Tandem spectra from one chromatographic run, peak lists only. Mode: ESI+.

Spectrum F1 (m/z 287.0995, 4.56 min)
{"x": [81.0725, 91.0569, 93.0726, 96.1293, 99.0467, 107.0525, 107.0891, 108.0545, 119.0530, 120.0843, 121.0687, 123.0840, 147.0484, 167.0390, 205.1295, 287.0986],
 "i": [11, 9, 9, 5, 7, 6, 6, 6, 18, 7, 11, 7, 39, 100, 8, 89]}

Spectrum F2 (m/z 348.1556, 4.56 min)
{"x": [81.0725, 93.0726, 97.0676, 107.0524, 107.0889, 109.0682, 109.1043, 123.0840, 126.0262, 169.0914, 173.0645, 179.0906, 197.1026, 207.0869, 210.0742, 221.1030, 225.0978, 239.1132, 249.0985, 267.1096, 277.0942, 285.1193, 295.1053, 313.1159],
 "i": [3, 3, 3, 7, 3, 3, 2, 3, 2, 2, 4, 2, 3, 4, 2, 13, 9, 2, 24, 38, 6, 2, 100, 16]}

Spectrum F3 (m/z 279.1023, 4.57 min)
{"x": [51.9742, 57.0719, 97.0674, 128.8962, 140.1036, 145.8370, 149.0279, 170.8100, 171.0421, 173.0571, 201.0523, 205.0930, 219.0637, 279.1018],
 "i": [1, 2, 3, 2, 2, 2, 55, 2, 2, 6, 30, 2, 38, 100]}

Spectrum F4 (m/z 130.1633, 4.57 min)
{"x": [57.0719, 70.0673, 74.0259, 74.0987, 78.0012, 84.0468, 84.0832, 85.0672, 86.0990, 87.0068, 88.1148, 89.9425, 107.9539, 113.9674, 125.9654, 130.1631],
 "i": [8, 3, 16, 12, 5, 4, 6, 2, 2, 16, 53, 4, 3, 3, 3, 100]}

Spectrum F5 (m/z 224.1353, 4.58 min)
{"x": [53.0405, 58.0671, 59.0511, 60.0829, 77.0408, 79.0567, 90.9500, 91.0570, 93.0728, 95.0521, 103.0572, 105.0482, 113.9673, 119.0528, 121.0686, 135.8490, 141.9629, 155.9794, 165.0596, 177.9602, 194.8982, 200.9783, 224.1350],
 "i": [3, 14, 2, 8, 3, 24, 2, 22, 67, 5, 2, 2, 4, 9, 27, 2, 4, 3, 40, 2, 2, 3, 100]}

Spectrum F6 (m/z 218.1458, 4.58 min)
{"x": [55.0565, 81.0722, 95.0884, 109.1047, 113.0633, 120.8696, 137.1003, 155.1112, 165.0960, 176.9774, 183.1069, 201.1186],
 "i": [5, 7, 15, 47, 94, 5, 62, 43, 16, 7, 22, 100]}

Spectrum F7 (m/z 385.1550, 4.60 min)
{"x": [96.0837, 120.0844, 121.0923, 124.0795, 138.0955, 162.0962, 180.1074, 303.1794],
 "i": [3, 5, 4, 26, 6, 3, 100, 36]}

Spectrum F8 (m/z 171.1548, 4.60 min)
{"x": [55.0562, 57.0350, 69.0721, 71.9313, 72.0466, 83.0881, 89.0736, 89.9427, 91.0571, 93.0725, 95.9029, 107.0890, 107.9534, 111.0475, 111.0837, 121.9854, 125.1000, 130.9703, 148.0603, 148.9816, 153.0962, 171.1544],
 "i": [29, 3, 5, 3, 100, 30, 82, 10, 3, 6, 4, 4, 5, 4, 19, 3, 12, 8, 3, 14, 5, 90]}

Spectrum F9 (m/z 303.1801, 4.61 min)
{"x": [96.0836, 110.1000, 120.0845, 121.0923, 124.0796, 134.1004, 138.0956, 162.0960, 180.1073, 303.1791],
 "i": [4, 3, 10, 7, 32, 2, 10, 2, 100, 7]}

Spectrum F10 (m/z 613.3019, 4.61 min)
{"x": [55.0562, 79.0563, 81.0725, 86.0989, 95.0884, 105.0730, 107.0888, 108.0145, 119.0889, 126.0258, 131.0891, 133.1047, 135.1211, 143.0898, 145.1057, 147.1216, 157.1061, 159.1216, 171.1217, 183.1227, 185.1377, 199.1542, 208.0701, 209.1389, 211.1533, 213.1702, 227.1499, 227.1846, 229.1640, 319.2518, 337.2630, 434.7529, 462.2808, 480.2916, 498.3028, 516.3127],
 "i": [7, 5, 10, 10, 9, 10, 11, 6, 5, 72, 8, 12, 5, 8, 8, 11, 14, 11, 6, 10, 6, 17, 14, 27, 7, 8, 20, 6, 8, 18, 37, 5, 100, 55, 48, 15]}

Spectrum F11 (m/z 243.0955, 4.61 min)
{"x": [67.0563, 69.0356, 81.0719, 83.0517, 84.0550, 97.0675, 107.0885, 109.0681, 111.0474, 113.0630, 119.0893, 130.0691, 136.9779, 139.1160, 140.1194, 145.0809, 157.0682, 161.1003, 167.1116, 168.1149, 170.0767, 172.0921, 190.1018, 198.0722, 200.0877, 216.0832, 243.0949],
 "i": [1, 1, 1, 6, 1, 1, 1, 1, 1, 1, 1, 2, 1, 4, 1, 4, 2, 2, 4, 2, 3, 35, 1, 15, 5, 22, 100]}

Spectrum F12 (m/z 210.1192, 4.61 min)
{"x": [66.8891, 67.0563, 95.0885, 96.0837, 110.0635, 123.0840, 124.0796, 137.1006, 138.0958, 140.1108, 150.0963, 164.1121, 165.0960, 167.0990, 168.1065, 192.1078, 210.1187],
 "i": [2, 4, 12, 11, 4, 7, 100, 3, 5, 4, 3, 26, 8, 6, 4, 14, 50]}

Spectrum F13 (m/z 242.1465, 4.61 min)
{"x": [55.0563, 69.0356, 83.0517, 111.0477, 112.0789, 123.0838, 138.9566, 139.1161, 140.0749, 141.9124, 167.1118, 168.0706, 183.1070, 186.0819, 225.1174, 242.1454],
 "i": [3, 21, 86, 4, 4, 3, 2, 73, 5, 2, 100, 3, 3, 4, 4, 4]}

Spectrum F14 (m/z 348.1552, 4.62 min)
{"x": [81.0723, 95.0886, 97.0676, 107.0523, 107.0889, 109.0684, 136.0664, 145.0696, 169.0914, 173.0649, 179.0913, 197.1020, 207.0870, 210.0736, 221.1028, 225.0977, 242.1119, 249.0984, 267.1095, 277.0942, 285.1200, 295.1055, 313.1164],
 "i": [4, 2, 2, 7, 2, 3, 6, 3, 2, 3, 3, 2, 6, 3, 16, 11, 4, 20, 38, 5, 3, 100, 19]}

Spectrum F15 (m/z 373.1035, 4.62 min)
{"x": [68.9992, 79.0566, 81.0725, 95.0521, 107.0526, 108.0843, 119.0528, 123.0479, 123.0841, 126.0259, 130.0450, 133.0325, 135.0482, 136.0561, 137.0643, 137.1003, 147.0483, 148.0567, 149.0281, 149.0646, 150.0961, 151.0437, 151.0800, 152.0838, 161.0286, 163.0438, 166.0919, 168.1072, 179.0399, 207.0354, 209.0511, 219.0354, 248.1433, 293.1949, 343.0913, 373.1027],
 "i": [8, 7, 12, 20, 15, 20, 8, 34, 7, 13, 8, 16, 9, 6, 19, 7, 18, 31, 7, 21, 9, 11, 61, 23, 19, 9, 7, 19, 20, 52, 25, 14, 7, 10, 39, 100]}

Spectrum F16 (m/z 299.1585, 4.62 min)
{"x": [51.0398, 55.0563, 57.0354, 61.0304, 62.9737, 66.9281, 66.9947, 67.0564, 69.0356, 79.0566, 81.0724, 83.0517, 85.0311, 87.0467, 91.0570, 95.0522, 97.0670, 102.0234, 103.0419, 105.0732, 107.0887, 111.0475, 111.0831, 119.0890, 129.0587, 135.0846, 147.0699, 165.0810, 201.1294, 245.1603, 255.0910],
 "i": [5, 14, 13, 11, 6, 6, 5, 9, 100, 8, 18, 28, 34, 10, 14, 6, 7, 6, 9, 16, 76, 31, 12, 7, 43, 87, 18, 26, 10, 8, 7]}

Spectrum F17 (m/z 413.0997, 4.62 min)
{"x": [71.0152, 71.0509, 95.0886, 97.0313, 107.0525, 113.0268, 120.0844, 122.0310, 123.0838, 125.0273, 149.0279, 153.0230, 162.0964, 165.0233, 183.0349, 215.0777, 242.0639, 243.0723, 271.0685, 274.1283, 277.0425, 287.1142, 288.1170, 289.0790, 293.0359, 395.0887, 413.0987],
 "i": [8, 6, 7, 52, 63, 12, 37, 18, 7, 95, 19, 49, 21, 29, 8, 7, 7, 15, 46, 10, 23, 60, 30, 22, 8, 15, 100]}

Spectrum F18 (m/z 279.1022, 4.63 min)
{"x": [57.0718, 59.0826, 91.0572, 97.0676, 106.0254, 119.0886, 121.0324, 123.1207, 128.9116, 137.1003, 149.0279, 173.0568, 201.0525, 219.0636, 279.1017],
 "i": [4, 2, 2, 3, 2, 2, 4, 3, 2, 2, 69, 5, 32, 38, 100]}

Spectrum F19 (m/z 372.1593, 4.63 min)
{"x": [67.0564, 69.0720, 81.0723, 95.0884, 123.0843, 126.0258, 151.0800, 203.1124, 222.0860, 229.1289, 234.0862, 247.1403, 372.1583],
 "i": [2, 2, 3, 6, 9, 12, 100, 3, 4, 4, 7, 14, 13]}

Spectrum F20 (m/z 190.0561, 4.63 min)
{"x": [116.0530, 144.0488, 162.0599, 190.0556],
 "i": [13, 19, 100, 60]}

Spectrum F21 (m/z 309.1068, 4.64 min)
{"x": [55.0561, 69.0355, 79.0566, 81.0724, 83.0882, 91.0571, 95.0885, 97.0315, 119.0528, 126.0953, 147.0485, 166.0914, 291.1306, 291.1787, 291.2069, 309.1041],
 "i": [7, 3, 2, 3, 12, 9, 6, 4, 20, 9, 100, 7, 2, 6, 2, 2]}

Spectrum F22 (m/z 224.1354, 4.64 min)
{"x": [53.0404, 57.0354, 58.0671, 59.0511, 60.0829, 71.0513, 72.9393, 73.0670, 77.0409, 79.0566, 84.0006, 91.0569, 93.0727, 95.0522, 99.0472, 103.0573, 105.0480, 108.0151, 113.9671, 119.0527, 121.0685, 126.0259, 131.1110, 137.0741, 141.9628, 155.9799, 159.9742, 164.0426, 165.0598, 200.9783, 206.0543, 207.1650, 224.1349],
 "i": [2, 3, 16, 10, 9, 19, 2, 32, 2, 23, 2, 17, 71, 5, 7, 3, 4, 2, 6, 8, 24, 22, 8, 1, 3, 3, 3, 3, 39, 4, 6, 4, 100]}

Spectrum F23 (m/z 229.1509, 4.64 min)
{"x": [55.0197, 55.0562, 67.0563, 69.0720, 71.0512, 79.0566, 81.0723, 83.0516, 83.0879, 85.0672, 91.0571, 93.0726, 95.0885, 97.0677, 101.0629, 105.0731, 107.0887, 109.0681, 109.1044, 119.0892, 121.1049, 123.0841, 123.1207, 129.0738, 131.0899, 133.1053, 147.1212, 149.1007, 151.1164, 157.1061, 165.1322, 175.1172, 183.1432, 193.1287, 211.1389, 229.1503],
 "i": [8, 8, 21, 15, 3, 12, 46, 6, 6, 4, 19, 11, 11, 9, 4, 26, 10, 10, 5, 24, 20, 5, 23, 8, 4, 8, 81, 5, 5, 19, 32, 17, 3, 7, 6, 100]}

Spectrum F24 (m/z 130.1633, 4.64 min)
{"x": [57.0718, 74.0259, 74.0988, 78.0009, 79.0688, 84.0468, 84.0833, 86.0990, 87.0067, 88.1147, 103.0571, 113.9670, 130.1630],
 "i": [9, 13, 11, 3, 2, 4, 9, 3, 17, 46, 2, 3, 100]}

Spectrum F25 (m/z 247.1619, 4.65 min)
{"x": [55.0197, 55.0563, 67.0564, 69.0720, 71.0514, 79.0565, 81.0723, 83.0514, 83.0881, 85.0671, 91.0570, 93.0730, 95.0520, 95.0884, 97.0679, 105.0731, 107.0887, 109.0682, 119.0892, 121.1050, 123.1205, 129.0738, 131.0895, 133.0686, 133.1055, 147.1213, 149.1001, 157.1060, 165.1325, 175.1172, 183.1444, 193.1285, 211.1386, 229.1503],
 "i": [4, 2, 13, 7, 3, 6, 25, 3, 3, 3, 14, 8, 4, 5, 7, 20, 9, 5, 16, 8, 13, 5, 5, 2, 5, 49, 3, 14, 23, 15, 2, 12, 4, 100]}

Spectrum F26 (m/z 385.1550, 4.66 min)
{"x": [96.0835, 120.0844, 121.0921, 124.0795, 138.0958, 162.0963, 180.1074, 243.1566, 303.1794],
 "i": [3, 6, 2, 25, 8, 3, 100, 3, 46]}

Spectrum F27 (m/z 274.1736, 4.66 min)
{"x": [69.0721, 81.0723, 83.0515, 85.0675, 93.0725, 95.0885, 101.0628, 107.0891, 109.0680, 109.1046, 111.0475, 111.0838, 113.0631, 119.0890, 121.1042, 123.1204, 133.1052, 135.0849, 137.0997, 147.1213, 151.1165, 157.1064, 161.1011, 165.1322, 169.1276, 175.1167, 179.1126, 183.1070, 183.1435, 193.1281, 203.1126, 211.1390, 221.1240, 239.1348, 257.1452, 274.1726],
 "i": [4, 8, 6, 5, 6, 12, 59, 9, 19, 11, 53, 61, 100, 12, 4, 20, 5, 6, 8, 21, 38, 5, 5, 5, 32, 39, 5, 5, 11, 76, 16, 48, 40, 98, 68, 20]}

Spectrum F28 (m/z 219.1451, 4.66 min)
{"x": [55.0561, 91.0572, 105.0735, 107.0524, 109.0683, 121.0685, 121.1053, 122.1263, 123.0484, 131.0897, 135.0480, 135.0847, 149.0644, 149.1009, 159.0854, 163.0802, 164.0883, 177.0964, 191.1124, 202.1219, 219.1446],
 "i": [5, 3, 2, 8, 3, 17, 2, 2, 4, 3, 10, 6, 14, 11, 4, 16, 29, 100, 6, 2, 70]}

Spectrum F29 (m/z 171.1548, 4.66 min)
{"x": [55.0561, 57.0356, 69.0721, 72.0466, 79.0567, 83.0880, 89.0736, 89.9426, 93.0727, 97.0674, 107.0890, 107.9539, 111.0477, 111.0840, 116.9093, 125.1000, 130.9702, 140.9057, 148.9816, 171.1541],
 "i": [26, 4, 4, 90, 5, 33, 95, 11, 11, 3, 6, 5, 4, 17, 3, 8, 11, 3, 18, 100]}

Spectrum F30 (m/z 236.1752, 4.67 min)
{"x": [56.0515, 86.0990, 87.0650, 87.1025, 104.0738, 105.0763, 107.0552, 133.1084, 135.0876, 171.1254, 236.1724],
 "i": [40, 64, 11, 34, 100, 21, 9, 14, 12, 18, 39]}

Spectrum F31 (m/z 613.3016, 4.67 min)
{"x": [55.0562, 81.0722, 93.0728, 95.0883, 105.0730, 107.0887, 119.0891, 121.1047, 126.0259, 131.0896, 133.1053, 143.0895, 145.1063, 147.1212, 157.1058, 159.1218, 171.1217, 183.1219, 185.1383, 187.1536, 197.1385, 199.1541, 208.0701, 209.1389, 211.1547, 213.1705, 225.1691, 227.1501, 227.1868, 295.2503, 319.2515, 337.2621, 462.2809, 480.2922, 498.3023, 516.3117],
 "i": [9, 9, 6, 13, 13, 13, 12, 7, 73, 8, 5, 7, 10, 7, 6, 16, 12, 9, 10, 6, 6, 13, 18, 23, 5, 11, 6, 16, 10, 7, 16, 40, 100, 58, 37, 13]}

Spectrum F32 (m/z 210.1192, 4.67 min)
{"x": [67.0562, 79.0567, 81.0722, 95.0887, 96.0838, 110.0637, 122.1003, 123.0842, 124.0796, 137.1007, 138.0583, 138.0954, 140.1115, 150.0960, 164.1121, 165.0961, 167.0993, 168.1068, 192.1079, 210.1188],
 "i": [3, 3, 4, 9, 11, 8, 5, 12, 100, 2, 2, 3, 3, 3, 18, 8, 4, 3, 11, 42]}

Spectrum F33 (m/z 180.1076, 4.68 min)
{"x": [50.9278, 110.1000, 120.0845, 121.0921, 134.1003, 138.0954, 154.1199, 162.0954, 180.1072],
 "i": [3, 6, 25, 24, 5, 12, 3, 5, 100]}

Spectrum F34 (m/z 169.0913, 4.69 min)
{"x": [67.0562, 69.0358, 79.0566, 81.0723, 85.0673, 95.0881, 109.0323, 109.0682, 111.0472, 123.0844, 127.0791, 131.0294, 151.0437, 161.9767, 169.0916],
 "i": [4, 4, 16, 56, 4, 8, 4, 100, 23, 39, 8, 4, 7, 4, 10]}

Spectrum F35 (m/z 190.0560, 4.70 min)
{"x": [116.0529, 144.0487, 162.0598, 190.0556],
 "i": [12, 17, 100, 62]}

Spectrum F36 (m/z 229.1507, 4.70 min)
{"x": [55.0198, 55.0562, 67.0564, 69.0720, 79.0566, 81.0724, 83.0517, 83.0879, 85.0674, 91.0571, 93.0727, 95.0520, 95.0883, 97.0676, 99.0834, 105.0732, 107.0886, 109.0683, 109.1044, 111.0477, 111.0838, 113.0633, 119.0890, 121.1052, 123.0842, 123.1206, 129.0739, 133.1053, 147.1213, 149.1006, 157.1061, 165.1325, 175.1171, 193.1282, 211.1400, 229.1505],
 "i": [6, 7, 16, 8, 10, 44, 6, 4, 5, 22, 8, 4, 6, 10, 3, 18, 9, 12, 3, 2, 3, 3, 22, 10, 4, 21, 6, 7, 69, 4, 15, 30, 18, 9, 6, 100]}

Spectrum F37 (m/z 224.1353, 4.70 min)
{"x": [53.0404, 53.9242, 58.0671, 60.0829, 71.0513, 73.0669, 77.0406, 79.0566, 91.0570, 93.0727, 95.0520, 99.0472, 103.0572, 105.0480, 113.9673, 119.0526, 119.9018, 121.0686, 126.0258, 155.9791, 159.9742, 164.0424, 165.0596, 200.9774, 206.0543, 224.1347],
 "i": [3, 2, 15, 9, 13, 13, 3, 30, 24, 77, 4, 5, 3, 4, 6, 8, 2, 21, 17, 4, 6, 2, 41, 2, 5, 100]}

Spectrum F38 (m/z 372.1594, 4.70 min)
{"x": [67.0563, 69.0720, 81.0722, 95.0882, 109.0681, 123.0843, 126.0258, 131.0897, 151.0799, 166.0912, 203.1132, 222.0862, 229.1293, 234.0863, 247.1404, 247.1772, 372.1574],
 "i": [4, 2, 4, 6, 3, 11, 13, 2, 100, 3, 2, 3, 5, 7, 15, 2, 13]}

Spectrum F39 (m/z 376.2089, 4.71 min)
{"x": [55.0197, 67.0563, 71.0513, 79.0567, 81.0724, 83.0517, 91.0571, 93.0727, 95.0521, 95.0884, 97.0678, 99.0470, 105.0731, 107.0522, 111.0474, 117.0734, 119.0892, 123.0840, 125.0635, 131.0896, 133.1052, 137.0639, 143.0898, 147.0850, 149.1007, 151.0434, 161.1009, 165.0959, 179.1119, 189.0968, 207.1079, 225.1191, 287.1360, 305.1487, 323.1587, 341.1695],
 "i": [14, 19, 17, 20, 12, 11, 42, 16, 15, 11, 21, 14, 27, 16, 12, 22, 55, 11, 19, 12, 23, 11, 23, 75, 13, 12, 100, 31, 28, 69, 75, 81, 17, 27, 74, 41]}

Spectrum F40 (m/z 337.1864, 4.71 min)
{"x": [55.0562, 69.0721, 79.0566, 93.0728, 96.0834, 97.0675, 101.0629, 113.0628, 115.0785, 123.0842, 124.0794, 125.0634, 126.0261, 126.0950, 136.0799, 138.0181, 164.0755, 166.0914, 182.0866, 200.9501, 231.9715, 246.0156, 255.0872],
 "i": [6, 3, 3, 4, 4, 4, 5, 3, 2, 7, 20, 3, 4, 4, 50, 2, 100, 3, 85, 2, 2, 2, 3]}

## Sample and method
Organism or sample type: Mus musculus
Acquired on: Q Exactive
Project: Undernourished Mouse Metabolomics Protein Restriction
